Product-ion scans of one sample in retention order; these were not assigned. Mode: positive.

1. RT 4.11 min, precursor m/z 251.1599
(123.0988, 7)
(135.0202, 15)
(137.0397, 16)
(137.0933, 12)
(145.8776, 17)
(147.9062, 13)
(152.0276, 6)
(161.0938, 16)
(180.9818, 7)
(186.0288, 10)
(191.0791, 16)
(193.0844, 12)
(194.9085, 8)
(234.9466, 13)
(237.1911, 13)
(249.0976, 11)
(249.1475, 10)
(251.1614, 100)

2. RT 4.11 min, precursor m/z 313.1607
(106.0711, 20)
(153.9353, 16)
(161.0609, 11)
(168.1386, 5)
(175.0313, 17)
(195.0029, 11)
(197.9961, 17)
(221.1971, 24)
(239.0646, 10)
(247.0980, 27)
(252.1543, 16)
(275.1650, 12)
(294.1992, 20)
(297.2075, 15)
(297.3482, 12)
(310.1679, 16)
(313.1616, 100)

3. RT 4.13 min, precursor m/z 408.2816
(87.9485, 60)
(125.0942, 45)
(186.0587, 60)
(205.0996, 69)
(217.0813, 25)
(226.0813, 40)
(240.8713, 8)
(255.9738, 48)
(261.0682, 44)
(263.7054, 21)
(274.8547, 51)
(281.1330, 36)
(285.1887, 35)
(293.1862, 47)
(327.9704, 63)
(328.1179, 35)
(338.0269, 49)
(365.9359, 31)
(366.0082, 41)
(368.1512, 37)
(371.2049, 63)
(373.2169, 56)
(388.0373, 31)
(391.2155, 100)
(393.2534, 39)
(401.3022, 37)
(406.2234, 40)
(406.3094, 59)

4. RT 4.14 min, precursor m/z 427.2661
(112.0902, 32)
(119.0539, 29)
(119.0843, 53)
(126.1134, 17)
(145.0589, 34)
(159.1217, 36)
(165.0840, 38)
(246.0134, 28)
(266.0729, 38)
(266.2061, 53)
(276.1527, 62)
(280.0525, 37)
(308.3161, 23)
(332.9843, 26)
(343.6662, 23)
(351.2118, 34)
(370.2082, 28)
(371.2160, 22)
(398.7899, 36)
(406.2969, 42)
(412.2842, 28)
(413.2951, 19)
(424.2631, 34)
(425.2086, 100)
(425.2905, 27)
(425.5103, 32)
(427.2685, 95)

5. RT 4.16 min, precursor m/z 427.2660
(75.8814, 2)
(151.0670, 18)
(173.9611, 10)
(177.0539, 15)
(186.0123, 20)
(200.0826, 22)
(207.0393, 18)
(211.1278, 20)
(230.0424, 5)
(237.0836, 18)
(241.0502, 19)
(241.0780, 15)
(243.1312, 12)
(251.1659, 5)
(276.9537, 13)
(282.1381, 19)
(289.9099, 22)
(293.7143, 13)
(332.8500, 13)
(343.8545, 18)
(347.0913, 23)
(347.1766, 8)
(357.7393, 16)
(386.6582, 7)
(390.9987, 7)
(392.2314, 20)
(414.0238, 21)
(425.1348, 23)
(425.1696, 17)
(425.2107, 16)
(425.2435, 9)
(425.3051, 20)
(427.2697, 100)

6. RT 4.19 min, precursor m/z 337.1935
(96.0404, 21)
(135.0040, 16)
(151.1527, 15)
(209.0086, 23)
(209.1669, 16)
(228.0876, 20)
(230.0637, 7)
(255.2323, 10)
(271.1945, 12)
(279.1575, 11)
(293.9874, 17)
(301.1628, 16)
(311.1816, 11)
(330.3857, 22)
(335.1526, 10)
(335.1818, 15)
(335.2292, 6)
(337.1970, 100)

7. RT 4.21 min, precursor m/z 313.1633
(98.1171, 11)
(132.8941, 2)
(149.0557, 11)
(151.1111, 11)
(159.9741, 12)
(179.0725, 11)
(186.9610, 14)
(193.0125, 9)
(212.2067, 23)
(216.1907, 8)
(216.9405, 25)
(221.1645, 10)
(241.9845, 12)
(251.1093, 11)
(253.1476, 16)
(275.1286, 8)
(279.1343, 8)
(295.0839, 9)
(311.1747, 8)
(313.1598, 100)

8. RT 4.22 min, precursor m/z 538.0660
(97.9003, 53)
(131.0695, 43)
(133.0900, 100)
(144.0731, 50)
(159.0918, 35)
(177.1123, 45)
(190.1009, 35)
(191.7675, 51)
(197.1348, 46)
(207.1311, 32)
(210.1006, 43)
(210.1237, 36)
(221.1411, 55)
(232.1150, 42)
(249.1106, 38)
(258.0893, 39)
(263.1266, 35)
(265.0936, 42)
(265.1596, 58)
(280.1127, 36)
(295.8503, 50)
(336.1518, 42)
(353.1805, 41)
(366.2024, 37)
(371.1358, 43)
(422.1058, 38)
(428.0022, 44)
(428.1216, 41)
(438.2328, 33)
(455.1460, 38)
(466.2569, 53)
(498.5077, 47)
(499.3301, 45)
(535.3104, 46)
(536.1815, 38)
(536.3444, 73)

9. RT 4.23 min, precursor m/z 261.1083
(91.0551, 9)
(120.0615, 8)
(126.0487, 4)
(126.1291, 5)
(132.0991, 7)
(145.0853, 6)
(176.1151, 7)
(197.1320, 8)
(197.9536, 11)
(203.0353, 8)
(205.0909, 7)
(208.0773, 7)
(218.8147, 6)
(226.7549, 6)
(229.0836, 9)
(233.1348, 8)
(245.8480, 9)
(252.1447, 7)
(253.7686, 5)
(253.9810, 7)
(254.8159, 6)
(259.1165, 7)
(259.1966, 6)
(261.1094, 100)

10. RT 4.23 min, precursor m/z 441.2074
(151.0524, 10)
(177.1096, 7)
(182.8447, 7)
(193.1092, 6)
(211.0912, 7)
(222.1986, 3)
(265.1227, 9)
(266.1899, 8)
(296.9192, 5)
(303.0827, 7)
(318.3672, 8)
(332.2585, 7)
(361.2488, 7)
(361.3548, 3)
(383.1441, 3)
(383.2065, 9)
(383.2337, 4)
(403.1660, 5)
(404.9262, 6)
(419.9046, 6)
(421.2025, 7)
(437.2332, 3)
(438.2409, 7)
(438.2909, 6)
(439.1976, 6)
(439.2873, 5)
(441.2103, 100)

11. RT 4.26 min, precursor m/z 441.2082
(120.0790, 14)
(175.1286, 11)
(204.0547, 10)
(223.1014, 22)
(281.9610, 7)
(313.9895, 18)
(321.3322, 11)
(328.8824, 16)
(329.0629, 18)
(346.0021, 20)
(357.0546, 13)
(424.1649, 18)
(424.2428, 7)
(438.7160, 18)
(439.0495, 12)
(439.1872, 13)
(439.3047, 9)
(441.2139, 100)

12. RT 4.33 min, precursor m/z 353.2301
(92.0913, 7)
(135.0064, 10)
(146.9976, 7)
(199.1268, 12)
(223.0928, 11)
(235.1725, 8)
(253.1161, 8)
(305.0056, 8)
(306.2582, 12)
(314.2086, 10)
(314.2368, 3)
(315.1689, 10)
(317.2535, 7)
(325.1183, 13)
(329.1716, 7)
(334.2172, 6)
(343.7277, 1)
(345.9248, 7)
(349.8188, 5)
(351.1711, 8)
(351.1836, 7)
(351.2160, 9)
(353.2271, 100)

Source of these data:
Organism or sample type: Homo sapiens
Acquired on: maXis
Study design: Skin swab samples were collected from 17 facial spots of one volunteer every day for 10 days to map the skin surface chemistry over time. Beauty products used by the subject were also analysed to relate skin molecules to product exposure.
Preparation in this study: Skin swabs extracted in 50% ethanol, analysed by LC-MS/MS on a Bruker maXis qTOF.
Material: facial skin swab
Time: day 1
Study: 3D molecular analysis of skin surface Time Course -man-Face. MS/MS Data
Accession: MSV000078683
